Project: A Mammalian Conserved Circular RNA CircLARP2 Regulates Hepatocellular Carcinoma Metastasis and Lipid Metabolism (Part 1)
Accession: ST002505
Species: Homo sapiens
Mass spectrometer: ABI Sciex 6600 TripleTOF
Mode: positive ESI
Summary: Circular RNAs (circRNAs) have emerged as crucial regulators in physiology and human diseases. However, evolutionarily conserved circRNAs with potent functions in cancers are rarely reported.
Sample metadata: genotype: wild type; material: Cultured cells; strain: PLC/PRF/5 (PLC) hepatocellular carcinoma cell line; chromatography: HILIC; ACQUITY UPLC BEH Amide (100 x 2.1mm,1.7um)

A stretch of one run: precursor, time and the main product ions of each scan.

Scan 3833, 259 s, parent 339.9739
242.004 (1000)

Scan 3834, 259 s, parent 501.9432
208.014 (1000)
136.937 (91)
305.998 (49)
234.919 (23)

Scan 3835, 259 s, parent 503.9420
208.016 (1000)
210.009 (542)
176.876 (117)
136.941 (114)
138.936 (98)
236.920 (61)
307.990 (38)
234.919 (29)
305.991 (29)

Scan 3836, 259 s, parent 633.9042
241.995 (1000)
339.979 (134)
234.917 (89)
437.940 (47)
136.944 (46)
332.896 (28)
208.016 (21)
236.909 (21)
334.891 (21)
437.976 (21)

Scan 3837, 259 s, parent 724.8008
332.893 (1000)
234.919 (329)
430.858 (151)
528.855 (60)
136.939 (40)

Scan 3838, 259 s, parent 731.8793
437.943 (1000)
241.993 (708)
339.976 (559)
332.891 (196)
234.915 (156)
332.914 (126)
535.939 (70)
136.941 (57)
535.920 (57)
334.883 (42)
208.012 (28)
236.935 (28)
241.255 (28)
307.988 (28)
336.900 (28)
338.894 (28)
372.831 (28)
403.978 (28)
430.879 (28)
443.892 (28)
470.797 (28)
568.780 (28)
633.926 (28)
639.880 (28)
668.753 (28)

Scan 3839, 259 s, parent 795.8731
403.970 (1000)
501.960 (351)
332.886 (238)
305.991 (217)
599.906 (187)
208.012 (166)
234.926 (113)
430.867 (46)
528.832 (30)
136.941 (24)

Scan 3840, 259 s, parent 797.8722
405.966 (1000)
403.970 (931)
601.911 (346)
501.948 (333)
503.955 (321)
305.991 (264)
307.975 (248)
332.904 (233)
599.910 (194)
334.881 (186)
443.889 (134)
208.016 (100)
541.873 (100)
307.990 (99)
234.904 (75)
234.919 (75)
372.829 (75)
432.856 (75)
530.831 (75)
406.009 (73)
136.942 (50)
176.874 (50)
210.027 (50)
236.924 (50)
372.810 (50)
404.959 (50)
432.888 (50)
470.812 (50)
541.902 (50)
599.944 (50)
306.990 (25)
345.928 (25)
404.981 (25)
430.856 (25)
470.779 (25)
528.813 (25)

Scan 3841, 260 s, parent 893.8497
599.906 (1000)
403.961 (766)
501.945 (609)
332.883 (317)
528.877 (252)
528.839 (237)
697.895 (148)
305.993 (137)
234.915 (93)
430.876 (92)
208.016 (74)
697.947 (74)
208.001 (56)
430.902 (37)
626.831 (37)

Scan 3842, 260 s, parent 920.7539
528.848 (1000)
332.901 (462)
626.820 (385)
430.850 (206)
234.915 (60)

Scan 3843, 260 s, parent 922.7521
530.847 (1000)
528.842 (625)
332.896 (446)
628.820 (395)
334.894 (273)
430.876 (263)
626.813 (257)
432.868 (238)
234.913 (65)
666.785 (65)
529.825 (39)
529.851 (39)
568.773 (39)
666.752 (39)
136.939 (26)
236.916 (26)
236.937 (26)
333.884 (26)
431.877 (26)
470.815 (26)
527.198 (26)
529.236 (26)
529.886 (26)
568.807 (26)
627.816 (26)
630.795 (26)
666.723 (26)
726.693 (26)

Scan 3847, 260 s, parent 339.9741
242.002 (1000)
242.024 (243)

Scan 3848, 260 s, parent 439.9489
241.995 (1000)
243.991 (949)
136.944 (117)
40.958 (78)
138.934 (39)
176.869 (39)
241.250 (39)
243.002 (39)

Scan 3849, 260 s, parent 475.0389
208.016 (1000)
178.872 (42)
178.880 (28)
278.953 (28)

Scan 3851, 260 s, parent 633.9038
242.002 (1000)
339.966 (158)
136.937 (96)
234.913 (83)
437.961 (43)
138.941 (33)
236.909 (33)
437.926 (33)
238.912 (25)
332.901 (25)
336.897 (25)
337.896 (25)

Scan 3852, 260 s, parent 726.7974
332.896 (1000)
334.894 (984)
234.917 (427)
236.914 (300)
432.868 (244)
430.870 (111)
530.831 (102)
372.826 (86)
176.876 (63)
136.941 (63)
528.852 (61)
470.800 (26)
138.938 (21)
333.886 (21)
333.899 (21)
470.818 (21)

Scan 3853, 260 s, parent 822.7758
332.896 (1000)
528.852 (406)
430.873 (299)
234.917 (186)
626.817 (46)
136.939 (38)
626.866 (22)

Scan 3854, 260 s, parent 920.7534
528.842 (1000)
332.888 (411)
626.831 (321)
430.867 (215)
234.915 (62)

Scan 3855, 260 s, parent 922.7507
530.841 (1000)
528.842 (754)
628.827 (549)
332.893 (533)
334.886 (323)
626.817 (278)
432.865 (253)
430.864 (206)
234.911 (118)
568.767 (113)
568.803 (59)
666.756 (53)
236.914 (48)
470.797 (38)
529.821 (38)
568.780 (38)
136.934 (29)
333.886 (29)
529.851 (29)
627.855 (29)

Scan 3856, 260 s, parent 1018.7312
626.827 (1000)
528.855 (633)
332.896 (184)
430.873 (114)
724.804 (55)
822.815 (33)
822.739 (26)

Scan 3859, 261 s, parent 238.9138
40.962 (1000)
138.933 (35)

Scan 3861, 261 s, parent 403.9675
208.015 (1000)
136.939 (85)

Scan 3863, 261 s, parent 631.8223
236.911 (1000)
234.923 (576)
237.922 (403)
335.897 (399)
136.941 (393)
334.886 (380)
337.891 (323)
238.908 (305)
235.926 (235)
336.892 (227)
138.939 (167)
239.912 (155)
333.894 (124)
239.899 (93)
332.901 (93)
137.939 (62)
138.951 (62)
139.943 (62)
176.872 (62)
178.868 (62)
239.934 (62)
332.886 (62)
375.835 (62)
137.951 (31)
176.887 (31)
178.878 (31)
192.913 (31)
210.013 (31)
290.880 (31)
291.885 (31)
292.882 (31)
306.000 (31)
336.843 (31)
433.862 (31)

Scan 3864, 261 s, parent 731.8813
437.946 (1000)
241.997 (863)
339.979 (455)
234.915 (240)
332.898 (149)
136.942 (88)
334.886 (83)
334.901 (50)
336.897 (50)
241.255 (33)
336.879 (33)
430.879 (33)
535.913 (33)
535.949 (33)

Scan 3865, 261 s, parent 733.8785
241.999 (1000)
439.954 (522)
437.958 (425)
341.982 (408)
339.981 (348)
243.986 (186)
136.944 (141)
234.908 (106)
332.891 (106)
334.876 (106)
334.896 (106)
236.907 (71)
236.924 (71)
305.983 (71)
336.892 (71)
537.909 (71)
176.869 (35)
208.015 (35)
210.004 (35)
235.926 (35)
241.244 (35)
243.000 (35)
340.990 (35)
341.940 (35)
403.964 (35)
405.957 (35)
432.859 (35)
438.937 (35)
438.976 (35)
439.880 (35)
643.871 (35)

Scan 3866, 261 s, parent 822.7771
332.896 (1000)
528.851 (436)
430.873 (300)
234.917 (134)
136.941 (32)
626.823 (26)

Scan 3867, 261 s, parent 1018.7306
626.827 (1000)
528.841 (811)
332.901 (204)
430.870 (186)
724.815 (80)
234.919 (45)
822.782 (44)
822.811 (37)
527.208 (23)
822.734 (23)
822.827 (23)

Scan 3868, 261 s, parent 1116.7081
626.827 (1000)
528.848 (370)
724.800 (266)
822.774 (171)
920.752 (123)
430.879 (97)
332.886 (95)
430.858 (75)
1018.764 (32)
136.944 (21)
234.913 (21)
1018.706 (21)
1018.791 (21)

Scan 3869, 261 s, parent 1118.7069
628.827 (1000)
626.823 (624)
528.841 (357)
726.818 (335)
530.844 (262)
726.780 (260)
824.771 (230)
822.815 (188)
922.752 (176)
822.762 (153)
724.823 (147)
922.799 (136)
922.718 (127)
332.898 (110)
430.879 (88)
920.760 (88)
334.894 (66)
432.873 (66)
627.844 (66)
920.798 (66)
724.770 (65)
430.835 (44)
430.847 (44)
532.837 (44)
629.817 (44)
725.750 (44)
764.768 (44)
862.754 (44)
920.713 (44)
960.685 (44)
1020.662 (44)
1020.743 (44)
1116.684 (44)
234.911 (22)
334.870 (22)
432.838 (22)

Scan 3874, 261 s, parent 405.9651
208.013 (1000)
210.008 (856)
40.961 (86)
136.939 (80)
138.938 (73)
94.928 (39)
209.022 (29)

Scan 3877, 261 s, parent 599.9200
208.015 (1000)
305.991 (362)
234.911 (163)
136.937 (79)
403.969 (41)

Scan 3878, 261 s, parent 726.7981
332.893 (1000)
334.891 (856)
234.917 (374)
236.916 (264)
432.870 (172)
430.879 (119)
530.837 (88)
372.823 (75)
136.941 (72)
528.832 (47)
176.874 (34)
138.941 (20)

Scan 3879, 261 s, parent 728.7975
334.896 (1000)
336.882 (584)
332.898 (559)
236.918 (518)
234.928 (235)
434.869 (225)
432.864 (212)
532.843 (168)
238.908 (149)
530.840 (92)
136.937 (74)
176.869 (74)
372.828 (74)
374.823 (74)
138.939 (55)
335.892 (55)
374.847 (55)
430.870 (55)
472.802 (55)
528.841 (55)
138.934 (37)
138.949 (37)
235.915 (37)
333.909 (37)
335.871 (37)
372.850 (37)
430.849 (37)
430.882 (37)
470.775 (37)
470.821 (37)
472.778 (37)
528.819 (37)
530.883 (37)

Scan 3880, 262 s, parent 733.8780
439.948 (1000)
241.995 (815)
339.971 (712)
437.952 (685)
439.966 (496)
341.971 (461)
244.002 (342)
437.928 (332)
136.941 (171)
236.916 (171)
332.891 (171)
334.904 (171)
243.004 (114)
438.955 (114)
440.001 (113)
138.939 (57)
176.867 (57)
178.868 (57)
234.911 (57)
305.978 (57)
336.871 (57)
340.974 (57)
368.859 (57)
439.886 (57)
477.869 (57)
535.906 (57)
537.909 (57)
635.887 (57)
644.848 (57)

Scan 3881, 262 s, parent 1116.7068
626.827 (1000)
528.858 (363)
822.794 (246)
724.804 (240)
920.752 (110)
332.888 (80)
430.861 (48)
1018.733 (44)

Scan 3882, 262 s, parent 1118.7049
628.813 (1000)
626.834 (737)
528.845 (351)
530.860 (309)
726.780 (282)
824.759 (245)
922.748 (171)
822.790 (151)
332.898 (144)
724.804 (138)
922.808 (124)
726.837 (111)
822.819 (111)
822.746 (93)
432.864 (75)
724.773 (74)
332.880 (56)
334.883 (56)
430.858 (56)
920.726 (56)
724.845 (56)
234.930 (37)
236.931 (37)
529.866 (37)
627.816 (37)
724.743 (37)
862.725 (37)
920.752 (37)
1018.737 (37)
1020.649 (37)
1020.707 (37)
1020.752 (37)
1020.770 (37)
726.738 (37)

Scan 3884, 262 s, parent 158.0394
40.962 (1000)
114.058 (49)

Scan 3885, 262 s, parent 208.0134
120.077 (1000)

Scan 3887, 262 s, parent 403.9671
208.016 (1000)
136.936 (57)

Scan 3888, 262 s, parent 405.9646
208.012 (1000)
210.013 (835)
40.961 (103)
136.946 (98)
138.934 (92)
94.929 (28)
176.882 (21)
209.012 (21)
